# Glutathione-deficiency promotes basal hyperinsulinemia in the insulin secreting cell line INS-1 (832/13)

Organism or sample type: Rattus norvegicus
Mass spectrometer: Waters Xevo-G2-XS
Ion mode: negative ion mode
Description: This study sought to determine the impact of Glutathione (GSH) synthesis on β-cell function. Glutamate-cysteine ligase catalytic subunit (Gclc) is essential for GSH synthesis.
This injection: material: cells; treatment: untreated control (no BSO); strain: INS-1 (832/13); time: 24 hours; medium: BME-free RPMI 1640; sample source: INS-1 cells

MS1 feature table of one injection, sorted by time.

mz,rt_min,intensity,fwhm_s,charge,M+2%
332.058,1.20,2.5e4,15,1,39
115.075,1.20,3.7e4,4,1,-
847.620,1.20,7.4e3,3,-,-
894.619,1.20,5.1e3,19,-,-
832.603,1.22,6.5e3,2,-,-
691.504,1.23,5.4e3,3,-,-
265.146,1.24,9.5e3,10,-,-
256.958,1.24,7.9e3,3,-,-
533.282,1.24,5.6e3,3,-,-
171.102,1.24,3.5e4,34,-,-
129.054,1.24,1.0e4,10,-,-
557.296,1.25,3.6e4,6,1,12
313.165,1.25,6.1e3,35,-,-
821.583,1.26,6.2e3,4,-,-
798.535,1.26,6.5e3,7,-,-
369.300,1.30,7.3e3,24,-,-
132.081,1.31,1.1e4,26,-,-
734.492,1.31,6.2e3,4,1,-
547.318,1.31,6.0e3,4,1,-
232.925,1.32,2.2e4,11,-,-
181.024,1.32,6.4e3,101,-,-
523.319,1.33,1.3e4,5,1,17
529.267,1.33,7.3e3,7,1,-
297.152,1.34,1.4e4,74,-,-
256.958,1.34,1.1e4,2,-,-
312.168,1.34,7.3e3,4,-,-
265.146,1.35,9.7e3,22,-,-
222.079,1.35,1.0e4,8,-,-
124.971,1.36,6.2e3,55,-,-
503.350,1.37,2.6e4,5,1,9
501.337,1.39,2.5e4,6,1,-
832.597,1.39,6.4e3,29,-,-
734.491,1.40,5.1e3,11,-,-
315.253,1.40,5.2e3,8,-,-
869.602,1.41,8.1e3,3,-,-
353.048,1.42,2.8e4,11,-,-
138.055,1.43,5.7e4,8,-,-
108.044,1.43,9.0e3,10,-,-
354.052,1.46,5.3e3,9,-,-
475.320,1.46,5.7e4,6,1,7
473.303,1.46,8.2e3,8,-,-
163.017,1.50,6.5e4,7,-,-
662.476,1.50,8.3e3,34,-,-
236.123,1.51,6.3e3,4,-,-
79.956,1.52,1.1e4,54,-,-
236.120,1.53,7.9e3,3,-,-
799.558,1.55,1.4e4,2,-,-
823.556,1.55,9.7e3,3,-,-
712.495,1.56,6.4e3,5,-,-
165.056,1.57,2.3e4,3,-,-
337.235,1.57,8.6e3,69,-,-
747.516,1.59,3.1e4,9,-,-
157.086,1.59,2.6e4,5,-,-
217.109,1.60,9.0e3,3,-,-
237.090,1.60,6.5e3,27,-,-
219.123,1.60,5.7e3,10,-,-
720.488,1.60,5.5e3,29,-,-
356.049,1.60,5.5e4,6,1,9
332.058,1.60,2.2e4,6,1,38
398.095,1.60,1.9e4,8,-,-
378.084,1.60,8.7e3,5,1,-
107.035,1.60,7.8e3,7,-,-
719.487,1.60,5.2e3,4,-,-
342.087,1.61,5.4e4,6,1,-
183.101,1.61,6.7e3,6,-,-
593.169,1.61,6.0e3,6,1,-
187.133,1.61,7.7e3,8,-,-
281.247,1.62,2.7e4,22,-,-
434.025,1.62,2.6e4,6,1,14
333.207,1.62,2.1e4,5,1,-
552.322,1.62,8.6e3,7,1,-
355.285,1.62,6.3e3,13,1,-
719.479,1.62,5.4e3,5,-,-
292.060,1.64,3.3e4,26,1,-
211.097,1.64,2.0e4,9,-,-
363.251,1.64,5.5e3,10,1,-
292.891,1.65,6.6e3,11,-,-
796.577,1.65,5.1e3,9,1,-
232.925,1.66,6.3e4,3,-,-
214.913,1.66,1.5e4,13,-,-
254.905,1.66,1.2e4,11,-,-
233.923,1.66,8.4e3,13,-,-
234.923,1.66,6.9e3,13,-,-
341.269,1.67,2.6e4,7,1,-
256.962,1.67,2.2e4,12,-,-
167.106,1.67,1.0e4,8,-,-
264.157,1.67,9.7e3,7,-,-
876.577,1.68,7.3e3,52,-,-
870.615,1.68,6.7e3,22,-,-
190.088,1.68,5.5e3,15,-,-
207.124,1.73,2.0e4,25,-,-
821.584,1.73,5.7e3,18,-,-
236.120,1.73,1.1e4,3,-,-
247.119,1.74,2.4e4,25,-,-
122.071,1.74,1.9e4,25,-,-
869.608,1.74,1.2e4,32,-,-
256.958,1.74,1.1e4,4,-,-
219.123,1.74,6.2e3,18,-,-
335.164,1.74,5.9e3,20,-,-
301.107,1.76,1.6e4,26,1,-
